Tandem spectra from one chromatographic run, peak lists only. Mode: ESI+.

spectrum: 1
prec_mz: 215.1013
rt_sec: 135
#Product m/z  intensity
91.011  320
105.029  183
110.056  434
128.033  201
128.071  256
150.937  391
169.056  321
185.041  232
199.074  241
215.102  999

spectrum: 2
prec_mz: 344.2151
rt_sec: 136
#Product m/z  intensity
89.016  999
122.033  188
123.042  303
133.050  687
138.058  160
167.064  217
177.082  280
187.057  169
197.077  419
342.139  605

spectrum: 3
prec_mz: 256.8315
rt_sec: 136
#Product m/z  intensity
81.023  131
84.036  200
95.043  133
102.050  999
123.043  128
123.080  679
145.016  491
145.067  139
202.082  752
238.124  114

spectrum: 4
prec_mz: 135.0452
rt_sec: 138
#Product m/z  intensity
76.991  91
79.007  90
91.010  124
95.006  181
105.004  214
106.006  44
107.009  999
108.013  89
119.011  92
120.018  78

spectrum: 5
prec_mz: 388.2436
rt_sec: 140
#Product m/z  intensity
89.016  999
113.020  87
133.050  915
139.041  102
157.054  114
177.083  327
201.087  133
245.118  86
371.216  90
386.169  180

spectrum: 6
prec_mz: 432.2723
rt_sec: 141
#Product m/z  intensity
89.016  684
113.020  99
122.034  120
132.009  101
133.050  999
139.041  168
157.055  155
177.083  322
201.087  148
245.118  124

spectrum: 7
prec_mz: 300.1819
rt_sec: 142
#Product m/z  intensity
102.050  561
123.079  666
149.063  580
159.035  307
177.063  295
194.071  385
202.083  999
216.098  478
298.134  432
298.145  460

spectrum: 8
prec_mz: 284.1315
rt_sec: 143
#Product m/z  intensity
110.030  300
123.041  676
124.048  323
148.042  620
160.044  999
162.024  550
178.058  901
180.037  449
190.060  293
226.085  294

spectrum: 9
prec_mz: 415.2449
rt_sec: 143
#Product m/z  intensity
89.017  707
122.034  999
123.042  987
144.032  291
145.016  263
167.076  251
202.082  756
249.110  451
267.056  305
413.207  355

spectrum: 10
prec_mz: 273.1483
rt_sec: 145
#Product m/z  intensity
99.002  54
111.041  42
119.047  41
123.043  49
145.020  53
147.083  40
159.047  41
271.088  48
271.154  77
273.149  999

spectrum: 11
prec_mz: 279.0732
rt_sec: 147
#Product m/z  intensity
112.978  193
137.047  136
138.998  115
148.054  82
154.011  246
163.067  171
168.029  99
209.061  160
251.077  82
279.074  999

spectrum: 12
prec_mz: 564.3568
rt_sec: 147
#Product m/z  intensity
89.016  556
133.051  999
139.041  214
157.055  501
177.083  301
245.117  244
279.072  136
289.146  187
333.178  128
546.339  127

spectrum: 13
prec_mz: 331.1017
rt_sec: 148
#Product m/z  intensity
145.018  38
211.062  63
243.038  30
244.046  180
271.938  45
285.092  30
315.065  30
316.073  270
317.076  37
331.098  999

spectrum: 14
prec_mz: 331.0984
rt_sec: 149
#Product m/z  intensity
211.062  79
243.038  39
244.046  163
245.048  25
272.080  20
285.090  36
315.066  27
316.073  285
317.076  50
331.098  999

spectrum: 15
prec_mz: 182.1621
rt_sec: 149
#Product m/z  intensity
91.010  234
93.027  131
95.006  165
95.042  135
98.943  999
105.029  169
116.956  115
121.063  133
123.044  251
180.053  247

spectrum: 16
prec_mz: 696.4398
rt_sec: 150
#Product m/z  intensity
87.000  113
89.016  564
133.050  999
134.053  80
175.068  84
177.083  380
221.115  90
331.115  204
679.413  124
696.442  109

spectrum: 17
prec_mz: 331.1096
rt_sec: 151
#Product m/z  intensity
189.038  348
215.057  529
229.075  612
243.091  362
257.072  516
257.109  367
271.089  427
285.106  582
313.103  753
331.113  999

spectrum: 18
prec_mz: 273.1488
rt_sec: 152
#Product m/z  intensity
83.998  42
102.014  96
116.032  279
119.047  55
145.068  42
159.084  34
162.045  32
214.156  215
271.134  41
273.149  999

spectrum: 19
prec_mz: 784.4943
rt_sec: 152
#Product m/z  intensity
86.999  143
89.016  547
131.035  111
133.050  999
134.053  96
175.066  101
177.084  490
221.116  107
767.468  160
784.500  205

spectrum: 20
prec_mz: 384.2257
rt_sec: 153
#Product m/z  intensity
109.062  378
116.032  726
123.043  426
135.045  454
144.032  625
149.061  383
221.128  563
367.164  395
382.215  622
384.226  999

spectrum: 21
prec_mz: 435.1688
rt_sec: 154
#Product m/z  intensity
93.012  100
106.025  84
132.009  999
133.012  89
150.022  128
225.079  77
269.074  74
325.104  71
417.158  54

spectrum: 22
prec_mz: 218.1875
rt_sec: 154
#Product m/z  intensity
70.017  141
88.032  171
102.051  77
106.046  155
128.025  54
158.989  104
174.155  87
177.066  47
200.176  313
218.188  999

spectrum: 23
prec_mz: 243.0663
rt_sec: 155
#Product m/z  intensity
130.029  110
145.043  225
170.042  270
172.058  999
173.061  75
198.040  688
199.043  65
200.057  101
216.053  688
243.067  451

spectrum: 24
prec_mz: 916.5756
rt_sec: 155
#Product m/z  intensity
86.999  119
89.016  458
131.035  86
133.050  999
175.068  97
177.083  479
221.115  128
265.149  80
899.545  128
916.577  267

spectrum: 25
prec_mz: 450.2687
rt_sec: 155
#Product m/z  intensity
89.015  656
102.999  354
123.043  485
132.008  628
133.050  817
135.045  336
207.067  999
208.072  378
448.205  340
450.266  384

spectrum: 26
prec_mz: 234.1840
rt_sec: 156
#Product m/z  intensity
88.031  317
91.011  232
105.029  127
129.034  131
131.014  136
135.046  118
145.031  255
157.067  137
186.157  999
234.186  121

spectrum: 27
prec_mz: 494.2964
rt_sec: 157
#Product m/z  intensity
123.043  877
133.052  787
144.032  936
149.062  640
151.041  576
159.085  753
177.063  640
491.258  777
492.216  668
492.275  999

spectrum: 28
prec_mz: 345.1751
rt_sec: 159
#Product m/z  intensity
273.149  999
274.153  148
345.176  732

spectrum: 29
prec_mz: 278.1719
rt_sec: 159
#Product m/z  intensity
91.011  487
105.029  671
117.032  800
155.054  489
179.056  377
191.059  999
205.076  609
218.085  715
233.111  900
278.173  458

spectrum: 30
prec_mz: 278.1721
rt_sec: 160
#Product m/z  intensity
91.011  499
105.030  639
117.032  719
155.054  382
191.059  999
204.067  380
205.076  551
218.085  670
233.111  789
278.173  375

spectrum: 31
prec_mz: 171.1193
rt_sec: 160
#Product m/z  intensity
71.996  999
73.000  62
83.040  285
89.028  215
95.043  58
128.025  83
129.034  66
154.032  67
155.029  61
171.119  265

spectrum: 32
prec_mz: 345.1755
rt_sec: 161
#Product m/z  intensity
157.070  43
159.085  42
271.134  66
273.149  999
274.154  141
343.160  76
345.176  646

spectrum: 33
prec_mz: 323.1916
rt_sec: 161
#Product m/z  intensity
84.036  190
86.052  413
91.010  999
131.049  191
133.065  176
135.046  187
145.067  255
159.087  167
161.065  235
233.143  829

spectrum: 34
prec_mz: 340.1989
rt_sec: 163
#Product m/z  intensity
135.045  246
160.030  346
167.113  172
197.045  311
228.066  257
236.107  292
243.055  999
266.119  308
284.132  261
340.199  608

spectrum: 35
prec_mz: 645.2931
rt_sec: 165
#Product m/z  intensity
278.173  66
313.103  148
341.100  84
373.129  999
374.133  220

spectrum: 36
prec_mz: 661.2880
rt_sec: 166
#Product m/z  intensity
271.125  41
278.173  126
313.103  159
339.085  137
341.100  186
342.104  45
373.129  999
374.132  214
389.125  190
390.127  44

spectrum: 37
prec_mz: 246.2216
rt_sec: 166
#Product m/z  intensity
70.017  36
88.032  105
102.051  55
106.046  107
144.047  67
184.180  32
202.190  40
228.210  219
244.186  114
246.222  999

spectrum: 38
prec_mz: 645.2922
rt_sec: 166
#Product m/z  intensity
278.173  131
313.104  169
341.101  93
373.129  999
374.132  220

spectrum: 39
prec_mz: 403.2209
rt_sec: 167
#Product m/z  intensity
331.196  999
332.200  160
403.222  611

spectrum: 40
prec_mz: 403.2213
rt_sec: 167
#Product m/z  intensity
331.196  999
332.199  181
403.221  577

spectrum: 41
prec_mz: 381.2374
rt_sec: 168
#Product m/z  intensity
131.035  504
145.068  287
149.064  319
151.043  380
157.071  335
159.084  346
161.064  311
175.083  308
182.022  999
250.092  549

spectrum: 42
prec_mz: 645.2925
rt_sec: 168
#Product m/z  intensity
278.172  57
313.103  114
341.100  79
373.129  999
374.132  193

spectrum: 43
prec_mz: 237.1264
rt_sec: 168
#Product m/z  intensity
91.010  225
105.029  225
123.043  227
135.045  246
137.024  249
159.086  280
192.054  410
193.062  232
194.070  999
195.073  223

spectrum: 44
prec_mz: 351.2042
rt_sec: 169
#Product m/z  intensity
105.028  657
119.047  584
131.050  636
133.029  646
133.066  652
145.068  704
151.043  628
157.070  623
161.065  999
187.084  661

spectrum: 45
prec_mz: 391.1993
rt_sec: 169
#Product m/z  intensity
126.999  59
132.009  159
143.052  64
157.031  114
159.085  64
177.061  122
361.187  999
362.191  204
389.242  105
391.200  767

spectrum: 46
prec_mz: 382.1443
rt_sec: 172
#Product m/z  intensity
104.993  213
107.045  220
109.061  269
129.056  450
145.067  249
161.065  236
182.022  999
194.023  294
250.092  483
321.191  335

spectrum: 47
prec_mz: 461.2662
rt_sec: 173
#Product m/z  intensity
389.241  999
390.245  187
461.266  656

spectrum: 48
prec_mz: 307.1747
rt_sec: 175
#Product m/z  intensity
133.066  261
135.045  330
161.065  999
175.082  272
180.037  255
187.085  551
189.064  488
201.103  329
212.096  369
227.121  376

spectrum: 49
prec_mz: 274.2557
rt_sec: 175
#Product m/z  intensity
70.017  25
88.032  81
102.050  29
106.046  82
212.214  18
227.121  23
230.225  46
256.243  181
257.248  38
274.256  999

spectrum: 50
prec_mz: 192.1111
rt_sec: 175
#Product m/z  intensity
91.011  514
92.015  53
109.025  192
118.027  42
119.012  999
120.016  104
192.112  90

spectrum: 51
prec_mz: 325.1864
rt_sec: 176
#Product m/z  intensity
135.045  769
143.073  802
161.065  999
187.085  500
189.064  530
212.095  478
223.110  603
227.121  491
245.133  419
307.178  381

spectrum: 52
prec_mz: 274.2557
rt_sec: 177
#Product m/z  intensity
88.032  97
106.045  69
119.047  58
131.049  73
143.050  52
159.049  57
161.030  62
254.229  142
256.243  142
274.256  999

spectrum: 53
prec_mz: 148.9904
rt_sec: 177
#Product m/z  intensity
64.989  430
91.012  52
92.990  193
95.006  111
103.014  102
104.007  54
111.004  205
120.999  999
121.996  62
148.990  679

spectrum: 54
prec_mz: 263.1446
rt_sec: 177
#Product m/z  intensity
91.011  75
105.029  103
107.009  397
133.029  106
133.066  125
159.060  179
161.065  427
165.024  999
179.043  108
207.077  397

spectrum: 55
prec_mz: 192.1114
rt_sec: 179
#Product m/z  intensity
91.011  456
109.025  169
119.012  999
120.016  85
192.111  106

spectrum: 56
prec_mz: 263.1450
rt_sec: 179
#Product m/z  intensity
91.011  132
107.009  415
119.048  96
133.031  128
133.066  149
159.060  153
161.065  511
165.024  999
179.042  100
207.078  310

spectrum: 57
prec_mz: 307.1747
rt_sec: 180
#Product m/z  intensity
105.030  231
107.010  686
121.028  261
133.030  309
135.045  249
147.047  221
149.064  999
161.065  472
175.083  256
205.097  438

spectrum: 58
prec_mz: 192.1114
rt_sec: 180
#Product m/z  intensity
71.997  41
91.011  586
109.025  213
119.012  999
120.016  87
192.111  109

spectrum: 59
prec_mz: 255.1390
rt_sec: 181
#Product m/z  intensity
107.045  567
109.061  999
111.042  477
135.045  625
137.062  564
139.041  560
149.100  933
151.115  845
167.113  746
195.112  913

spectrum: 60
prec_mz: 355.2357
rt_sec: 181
#Product m/z  intensity
121.027  999
133.029  703
133.050  432
135.045  508
149.063  452
161.066  386
165.061  343
175.083  741
267.141  504
281.158  423

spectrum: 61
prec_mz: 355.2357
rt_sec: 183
#Product m/z  intensity
89.016  500
121.027  593
133.029  966
133.050  611
135.046  999
149.063  741
161.065  657
175.083  913
267.141  927
281.158  833

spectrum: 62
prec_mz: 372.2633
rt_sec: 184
#Product m/z  intensity
89.016  354
121.027  295
133.030  679
133.050  617
135.045  646
149.063  539
161.065  389
175.083  804
267.140  797
281.157  999

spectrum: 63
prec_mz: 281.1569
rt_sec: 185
#Product m/z  intensity
91.012  271
105.029  278
107.009  999
119.048  296
121.027  226
133.029  580
135.045  365
149.063  344
193.060  202
229.079  943

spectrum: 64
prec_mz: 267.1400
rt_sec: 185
#Product m/z  intensity
91.010  295
104.993  290
105.031  338
107.009  488
107.046  323
133.029  299
133.065  290
135.045  999
179.042  324
265.162  437

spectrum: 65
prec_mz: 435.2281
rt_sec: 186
#Product m/z  intensity
125.992  66
156.008  89
169.017  57
180.052  61
185.014  65
207.066  163
235.075  63
291.132  57
433.212  105
435.229  999

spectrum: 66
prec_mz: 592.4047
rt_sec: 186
#Product m/z  intensity
89.016  666
133.030  407
133.050  999
147.046  367
161.065  567
175.082  911
177.083  498
219.114  711
229.135  502
592.409  345

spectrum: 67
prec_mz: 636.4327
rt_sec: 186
#Product m/z  intensity
89.016  355
133.051  877
175.083  513
177.083  437
187.085  376
229.137  487
273.167  388
275.147  439
293.158  464
311.170  999

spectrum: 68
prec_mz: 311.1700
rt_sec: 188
#Product m/z  intensity
111.005  90
153.023  218
163.081  58
181.094  67
191.080  133
209.093  999
210.097  114
237.091  158

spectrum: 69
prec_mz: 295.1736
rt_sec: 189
#Product m/z  intensity
95.043  164
105.030  241
123.044  163
132.009  324
133.066  181
148.990  999
149.064  183
219.151  188
247.147  268
275.145  250

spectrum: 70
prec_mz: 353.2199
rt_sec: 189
#Product m/z  intensity
121.027  290
133.051  191
135.045  594
147.047  293
149.063  367
161.065  286
165.060  171
173.067  391
191.080  999
267.140  383

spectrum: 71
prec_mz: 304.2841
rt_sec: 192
#Product m/z  intensity
91.011  999
92.014  87
141.998  150
143.051  74
157.070  81
212.214  928
213.214  98
258.109  81
260.147  148
304.285  525

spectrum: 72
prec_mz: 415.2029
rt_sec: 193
#Product m/z  intensity
91.011  59
105.030  43
107.045  124
109.062  81
119.048  999
120.051  114
135.045  193
145.068  83
173.067  40
199.085  49

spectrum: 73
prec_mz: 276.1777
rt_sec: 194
#Product m/z  intensity
97.981  44
136.041  573
137.044  54
164.040  999
165.044  94
203.062  73
220.110  498
221.112  51
230.073  137
276.177  127

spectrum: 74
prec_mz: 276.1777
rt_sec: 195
#Product m/z  intensity
136.041  777
164.040  999
165.043  96
203.060  237
217.134  56
220.110  496
221.114  69
230.074  570
231.077  101
276.178  143

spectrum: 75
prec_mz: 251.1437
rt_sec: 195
#Product m/z  intensity
91.011  326
105.029  390
121.063  374
123.043  315
133.067  457
139.004  533
147.083  417
179.045  341
195.075  999
251.146  313

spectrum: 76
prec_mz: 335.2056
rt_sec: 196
#Product m/z  intensity
95.043  343
119.047  401
121.064  381
133.065  392
145.070  329
149.062  317
161.065  528
187.121  336
333.189  379
335.207  999

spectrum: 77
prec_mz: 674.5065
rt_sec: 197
#Product m/z  intensity
115.036  287
117.052  999
175.104  721
233.153  403
276.179  291
317.159  316
335.206  224
346.120  438
348.119  259
365.143  266

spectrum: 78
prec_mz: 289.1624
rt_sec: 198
#Product m/z  intensity
145.068  81
173.067  113
185.104  78
201.064  66
213.103  155
228.128  85
243.153  999
244.157  150
271.151  168

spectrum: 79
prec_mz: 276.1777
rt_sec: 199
#Product m/z  intensity
133.066  221
147.084  96
159.085  86
161.065  999
162.069  109
175.083  127
189.136  116
217.135  245
234.164  171
257.135  155

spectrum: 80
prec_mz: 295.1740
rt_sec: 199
#Product m/z  intensity
105.030  195
119.048  366
121.063  239
133.066  999
135.082  201
147.084  820
161.066  269
175.082  298
193.096  318
209.093  449

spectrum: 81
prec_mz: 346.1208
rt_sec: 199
#Product m/z  intensity
154.994  282
187.120  460
195.031  663
211.064  398
212.060  999
213.046  371
214.057  294
223.053  620
254.075  443
346.122  573

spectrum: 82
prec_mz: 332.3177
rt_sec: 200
#Product m/z  intensity
91.011  936
92.015  89
105.029  78
115.016  186
116.019  138
193.075  214
194.078  310
240.247  999
241.251  137
332.317  751

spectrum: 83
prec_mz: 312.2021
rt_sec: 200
#Product m/z  intensity
91.011  217
95.044  198
107.046  262
109.061  235
115.016  977
121.064  254
147.083  231
178.050  374
193.074  999
225.021  740

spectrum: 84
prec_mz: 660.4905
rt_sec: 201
#Product m/z  intensity
89.016  518
131.035  62
133.050  999
134.054  91
177.083  405
195.097  61
221.115  57
239.128  120
283.158  116
327.189  97

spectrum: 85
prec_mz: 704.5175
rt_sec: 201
#Product m/z  intensity
89.016  491
131.035  107
133.050  999
177.084  415
221.118  98
327.197  108
335.204  108
603.169  88
676.194  176
704.512  75

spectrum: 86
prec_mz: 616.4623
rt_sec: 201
#Product m/z  intensity
86.999  69
89.016  561
133.050  999
177.084  364
195.097  70
239.127  88
283.157  95
327.190  88
371.216  73
415.200  80

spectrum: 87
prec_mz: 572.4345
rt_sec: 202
#Product m/z  intensity
83.040  92
89.016  722
102.998  281
133.051  999
177.084  536
215.104  339
239.127  100
283.161  125
283.246  509
327.185  104

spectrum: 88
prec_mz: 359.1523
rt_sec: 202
#Product m/z  intensity
105.029  999
191.059  217
204.068  171
217.077  317
218.049  288
219.056  259
232.066  183
245.075  810
281.114  168
323.129  357

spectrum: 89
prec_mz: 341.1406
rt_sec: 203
#Product m/z  intensity
105.029  999
191.059  203
204.067  247
217.077  270
218.050  263
219.056  257
232.066  170
245.075  576
283.247  292
305.116  161

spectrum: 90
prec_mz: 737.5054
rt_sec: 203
#Product m/z  intensity
341.140  40
371.229  42
381.136  969
382.140  201
737.505  999

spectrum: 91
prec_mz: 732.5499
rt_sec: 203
#Product m/z  intensity
117.053  473
175.104  346
295.132  206
323.130  999
341.142  501
342.144  197
359.152  310
371.187  241
377.218  233
381.136  272

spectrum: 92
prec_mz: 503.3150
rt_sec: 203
#Product m/z  intensity
109.061  15
119.011  10
123.042  10
152.078  8
443.291  37
444.301  11
445.307  140
446.310  35
501.298  172
503.315  999

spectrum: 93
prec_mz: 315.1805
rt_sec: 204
#Product m/z  intensity
145.032  68
147.047  92
171.051  171
187.084  999
188.088  152
199.086  157
213.103  203
227.120  75
313.220  142
315.182  113

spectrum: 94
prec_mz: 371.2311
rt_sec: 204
#Product m/z  intensity
97.023  49
104.993  108
109.025  75
133.030  24
174.986  76
313.221  42
315.121  36
324.311  111
325.314  32
371.230  999

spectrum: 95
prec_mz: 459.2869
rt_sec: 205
#Product m/z  intensity
104.993  15
107.045  13
115.036  13
119.048  8
144.032  27
401.278  121
402.280  25
457.273  9
457.308  21
459.287  999

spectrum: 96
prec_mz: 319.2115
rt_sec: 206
#Product m/z  intensity
105.029  129
109.061  119
119.046  144
121.063  163
147.084  306
151.079  999
159.086  167
199.122  119
255.192  230
319.209  271

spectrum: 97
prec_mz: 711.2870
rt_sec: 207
#Product m/z  intensity
281.080  69
327.199  58
335.204  89
367.124  175
453.166  116
539.212  45
625.249  48
708.458  47
709.474  999
711.287  648

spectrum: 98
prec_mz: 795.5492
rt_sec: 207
#Product m/z  intensity
117.053  8
133.050  16
177.082  7
233.166  7
277.200  12
779.513  5
795.548  999

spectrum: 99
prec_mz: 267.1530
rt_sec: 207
#Product m/z  intensity
81.024  94
91.009  63
93.027  69
95.043  208
98.942  999
107.045  129
109.025  80
109.062  96
121.064  177
123.082  92

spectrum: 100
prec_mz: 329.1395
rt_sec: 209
#Product m/z  intensity
98.942  193
103.014  90
104.993  283
105.029  62
131.013  560
132.017  52
191.057  58
209.071  999
210.075  110
327.200  48

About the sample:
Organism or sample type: Pseudo-nitzschia multistriata
Acquired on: impact HD
Preparation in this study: Cells dried and extracted with methanol; supernatants extracted by C18 solid phase extraction and eluted with methanol. UPLC Kinetex C18 column, Bruker Maxis Impact Q-TOF, ESI positive mode.
This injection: material: culture supernatant (exometabolome); extract: methanol; C18 solid phase extraction
Title: Pseudo-nitzschia multistriata
